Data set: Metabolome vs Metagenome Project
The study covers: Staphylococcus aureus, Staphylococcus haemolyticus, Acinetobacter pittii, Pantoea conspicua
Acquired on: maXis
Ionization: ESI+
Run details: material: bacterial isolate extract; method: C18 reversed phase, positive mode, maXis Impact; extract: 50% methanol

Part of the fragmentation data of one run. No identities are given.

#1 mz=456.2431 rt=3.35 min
200.1228 100
86.0892 29
228.1156 24
120.0703 24
141.0914 19
155.1041 17
183.0979 17
116.0600 16
129.0919 13
159.0786 10
110.0614 10
237.0385 10
201.1240 10
201.1112 9
229.1328 9
229.1031 9
211.0901 9
245.0925 8

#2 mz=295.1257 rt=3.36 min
182.0548 100
295.1251 54
120.0640 31
213.0511 24
183.0563 20
130.0514 19
87.0311 16
229.0075 16
136.0608 16
139.0689 15
171.0189 14
174.0477 14
163.1018 13
86.0852 13
205.0569 13
112.0689 13
137.0532 13
209.0837 12

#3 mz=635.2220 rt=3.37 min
177.0791 100
120.0652 71
132.0488 63
245.1333 50
205.0710 49
366.1514 42
476.1878 39
86.0853 33
299.0731 29
402.1488 29
185.0704 27
334.0963 27
391.1080 27
187.0487 26
129.0852 26
136.0594 25
189.0963 25
273.1247 25

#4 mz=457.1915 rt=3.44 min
201.0909 100
229.0809 35
225.0875 34
116.0508 33
86.0820 22
156.0781 19
128.0864 18
187.0777 14
183.0850 14
159.0863 12
229.1164 12
197.0630 12
243.0938 11
129.0845 11
120.0596 10
202.0936 10
155.0913 9
217.0989 9

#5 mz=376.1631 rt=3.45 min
172.0878 100
217.1016 90
120.0608 45
183.1201 34
104.0359 32
245.1477 11
169.1058 11
86.0819 11
173.0912 10
124.0923 10
279.1236 9
218.1035 9
166.0595 9
136.0519 8
159.0661 8
219.1135 6
211.1093 6
141.0759 5

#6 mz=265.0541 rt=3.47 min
206.0503 100
265.0529 59
247.0463 46
219.0551 44
207.0552 32
248.0499 14
167.0334 14
235.0459 13
185.0424 12
205.0425 10
220.0582 10
120.0583 7
208.0587 6
197.0700 6
155.0543 5
209.0698 5
140.0236 4
91.0399 4

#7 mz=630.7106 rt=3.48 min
327.0756 100
132.0435 91
120.0604 54
171.0479 32
129.0805 29
513.1887 29
211.1095 27
86.0821 27
587.2338 25
199.1490 24
175.0905 24
189.0565 24
245.1066 21
231.0754 20
86.0458 19
143.0571 17
183.1197 17
508.6559 16

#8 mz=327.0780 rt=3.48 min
110.0522 100
120.0613 51
183.0277 44
230.0409 34
103.0365 16
169.1064 14
156.0505 14
237.1003 13
130.0446 13
327.0795 13
265.0574 12
121.0654 12
158.0340 12
303.0933 11
220.0724 11
152.0475 11
144.0498 11
86.0831 10

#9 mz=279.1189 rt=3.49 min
231.0697 100
120.0581 64
175.0554 48
186.0585 35
91.0366 31
130.0402 27
86.0790 25
203.0797 22
232.0730 20
131.0241 19
147.0650 18
146.0336 14
121.0595 13
158.0656 13
103.0356 11
132.0561 9
84.0297 8
115.0303 8

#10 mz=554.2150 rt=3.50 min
229.1125 100
326.1471 97
327.1481 20
230.1149 16
201.0869 13
195.0763 7
120.0590 6
126.0311 5
136.0497 5
167.0882 4
231.0693 4
229.0753 4
169.1012 4
132.0428 3
86.0807 3
279.1185 3
129.0775 3

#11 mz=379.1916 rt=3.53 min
129.0842 100
201.0962 65
186.0986 49
183.0878 29
229.0883 27
86.0843 23
130.0869 19
309.1358 18
120.0632 17
84.0678 15
204.1044 15
202.0996 14
260.1629 14
317.1769 13
171.0527 13
144.0599 12
194.0526 12
143.0613 11

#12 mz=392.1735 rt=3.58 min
392.1726 100
295.1310 86
249.1299 38
196.0738 20
182.0601 14
296.1349 11
86.0855 10
277.1227 7
120.0676 7
138.0374 7
159.0739 6
199.1603 6
364.1815 5
130.0502 4
140.0543 4
177.0813 4
250.1326 3
237.0985 3

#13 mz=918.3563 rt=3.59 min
748.2673 100
617.2261 78
918.3547 58
787.3166 49
589.2328 45
300.0875 44
788.3141 42
749.2696 37
447.1384 33
618.2283 24
674.2415 23
171.0577 21
759.3148 21
590.2302 19
656.2280 17
789.3129 15
599.2211 14
470.1713 14

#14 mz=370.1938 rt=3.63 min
116.0578 100
114.0788 43
86.0866 34
229.1311 13
142.0717 10
129.0948 6
120.0669 5
110.0581 5
170.0416 5
140.0561 5
136.0611 5
195.1139 5
166.0679 4
84.0712 4
265.1150 4
321.0764 4
125.0577 4
117.0609 4

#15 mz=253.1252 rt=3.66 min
149.0987 100
91.0486 52
120.0720 33
177.1277 29
253.1240 29
167.1077 26
184.0570 25
102.0894 24
58.0534 23
130.0591 23
170.0458 23
216.9077 23
209.9152 20
109.0556 19
189.1403 19
150.1005 19
206.0392 19
82.9534 18

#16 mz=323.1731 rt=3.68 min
323.1732 100
180.0351 18
120.0743 17
194.0647 15
110.0649 13
103.0474 12
156.0714 11
163.1096 10
116.0644 9
143.1114 9
147.0824 9
183.0789 8
151.0759 8
159.0788 8
190.0724 8
303.0706 7
210.0595 7
268.1004 7

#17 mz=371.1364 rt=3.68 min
371.1366 100
241.0834 15
353.1263 8
269.0748 4
86.0903 4
116.0609 4
120.0722 4
297.0676 3
301.1000 2
298.0749 2
84.0760 2
130.0564 2
211.1290 2
242.0846 2
87.0363 2
170.0498 2
171.1006 2
195.1259 2

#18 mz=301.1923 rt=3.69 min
112.0678 100
189.1118 53
130.0781 23
95.0784 20
110.0647 16
120.0715 15
172.0847 14
176.0459 14
113.0708 13
170.0446 13
285.0849 13
86.0898 11
136.0632 10
124.0669 10
285.0535 10
129.0938 10
238.0797 9
254.1013 9

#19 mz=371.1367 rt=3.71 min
371.1371 100
241.0818 22
353.1240 9
242.0848 5
120.0726 4
269.0748 4
297.0703 4
170.0488 4
116.0627 4
179.1064 4
136.0657 3
243.0793 3
130.0562 3
110.0626 3
104.0608 3
301.1006 2
251.0665 2
166.0792 2

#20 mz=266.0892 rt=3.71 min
121.0421 100
183.0094 60
180.0214 28
152.0460 27
167.0327 26
134.0348 21
150.0307 18
150.9970 18
188.0813 17
108.0369 16
195.0090 16
122.0467 14
135.0220 14
135.0471 13
198.0329 13
134.0112 10
151.0372 10
165.0109 10

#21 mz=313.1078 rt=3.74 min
120.0734 100
209.0668 68
210.0685 27
103.0472 26
152.0607 20
121.0741 18
313.1071 16
130.0561 13
127.0305 13
124.0792 13
129.0937 11
154.0749 10
186.0210 10
120.0378 10
149.0502 10
158.0850 9
144.0729 9
245.0747 9

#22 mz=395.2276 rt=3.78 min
395.2281 100
377.2189 55
227.1038 34
120.0727 21
253.1263 17
130.0579 16
156.0704 15
194.0674 13
157.0676 12
145.0681 11
168.0697 11
378.2184 10
203.0686 9
132.0713 8
217.0826 8
188.0591 8
192.0682 8
136.0685 8

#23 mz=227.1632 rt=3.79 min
154.1515 100
182.0732 94
114.0845 73
86.0911 43
214.0451 43
183.0772 37
182.1443 29
113.0264 28
225.1275 24
181.0667 24
199.1749 19
155.1523 17
227.1597 17
98.0895 16
169.0653 15
154.0540 15
114.0344 14
126.0824 14

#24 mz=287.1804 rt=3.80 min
128.0988 100
268.0914 90
86.0916 81
212.0720 57
224.0709 45
240.0988 39
130.0563 18
270.0353 18
185.0645 15
120.0744 15
225.0834 15
129.1012 14
171.0519 14
199.0735 14
269.0931 13
130.0232 13
110.0658 12
245.0623 12

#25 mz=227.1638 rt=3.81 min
154.1510 100
182.0750 92
214.0445 64
86.0912 58
114.0849 53
227.1617 21
183.0767 19
154.0553 18
181.0661 18
155.1525 18
113.0275 17
182.1454 16
225.1277 14
199.1721 13
114.0387 13
126.0867 11
84.0737 11
98.0918 10

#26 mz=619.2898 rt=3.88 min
539.9599 100
307.1353 88
311.0537 78
333.0337 64
313.0978 58
393.9361 43
477.9517 43
120.0702 37
309.1514 36
557.9700 33
475.9508 31
261.1358 29
415.9342 29
189.0706 28
201.1046 28
318.1526 28
233.1446 27
455.9472 21

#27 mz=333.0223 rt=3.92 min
333.0199 100
331.1640 24
234.1157 23
120.0656 23
175.9957 17
142.1049 16
136.0594 16
256.0399 15
237.0496 14
119.0323 14
244.2105 13
116.0550 12
149.0367 12
128.0341 12
289.0861 12
261.0414 11
248.0638 11
130.0665 11

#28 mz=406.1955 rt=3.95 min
406.1951 100
309.1512 86
196.0770 28
263.1501 27
170.0452 19
310.1539 15
206.0484 12
138.0401 11
177.0824 8
120.0722 8
291.1399 7
154.0717 7
378.2028 7
329.0013 6
169.0629 6
144.0678 5
197.0759 5
386.1500 5

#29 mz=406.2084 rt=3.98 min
386.1588 100
406.2097 78
206.0561 73
309.1633 53
170.0509 36
152.0504 31
120.0749 28
196.0872 26
387.1692 21
291.1154 20
178.0651 20
233.1125 20
264.1627 20
263.1593 18
317.1864 18
169.0638 17
138.0445 17
190.0751 16

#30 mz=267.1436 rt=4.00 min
267.1433 100
95.0806 34
245.0895 31
152.0617 30
104.0421 25
188.0532 23
124.0702 20
146.0592 19
222.1114 19
112.9376 18
234.0106 18
191.1408 17
132.0403 17
84.0734 16
177.0451 16
227.0802 16
105.0656 15
110.9710 15
